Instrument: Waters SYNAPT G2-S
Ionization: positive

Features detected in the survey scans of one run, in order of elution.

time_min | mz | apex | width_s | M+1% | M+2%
10.30 | 245.626 | 5.8e2 | 7 | - | -
10.30 | 284.174 | 5.8e2 | 4 | - | -
10.31 | 717.007 | 8.5e2 | 13 | - | -
10.31 | 271.184 | 6.2e2 | 11 | - | -
10.31 | 635.279 | 5.7e2 | 3 | - | -
10.34 | 558.285 | 1.1e3 | 4 | - | -
10.34 | 221.159 | 8.1e2 | 6 | - | -
10.34 | 552.022 | 7.9e2 | 3 | - | -
10.35 | 275.161 | 6.8e2 | 12 | - | -
10.36 | 356.248 | 6.9e2 | 4 | - | -
10.38 | 711.019 | 1.3e3 | 13 | - | -
10.38 | 449.228 | 8.2e2 | 5 | - | -
10.38 | 553.016 | 6.2e2 | 3 | - | -
10.40 | 311.165 | 7.5e2 | 2 | - | -
10.40 | 389.152 | 6.8e2 | 16 | - | -
10.40 | 146.079 | 5.8e2 | 6 | - | -
10.40 | 465.217 | 5.7e2 | 2 | - | -
10.40 | 309.189 | 1.2e3 | 9 | - | -
10.40 | 490.223 | 1.0e3 | 4 | - | -
10.40 | 445.219 | 7.1e2 | 7 | - | -
10.40 | 239.122 | 6.7e2 | 2 | - | -
10.40 | 271.189 | 5.6e2 | 6 | - | -
10.41 | 603.020 | 8.7e2 | 22 | - | -
10.41 | 195.099 | 7.6e2 | 6 | - | -
10.41 | 1193.994 | 6.3e2 | 13 | - | -
10.41 | 324.182 | 1.1e3 | 11 | - | -
10.41 | 432.168 | 8.9e2 | 5 | - | -
10.41 | 310.185 | 6.7e2 | 7 | - | -
10.42 | 571.276 | 1.2e3 | 2 | - | -
10.42 | 552.018 | 1.2e3 | 5 | - | -
10.42 | 465.223 | 7.9e2 | 11 | - | -
10.42 | 337.188 | 7.6e2 | 6 | - | -
10.42 | 515.259 | 6.4e2 | 5 | - | -
10.42 | 360.198 | 5.9e2 | 3 | - | -
10.42 | 315.204 | 5.7e2 | 10 | - | -
10.42 | 427.206 | 5.6e2 | 9 | - | -
10.42 | 362.154 | 5.9e2 | 5 | - | -
10.42 | 577.292 | 5.7e2 | 6 | - | -
10.43 | 279.151 | 1.0e3 | 4 | - | -
10.43 | 418.158 | 6.2e2 | 5 | - | -
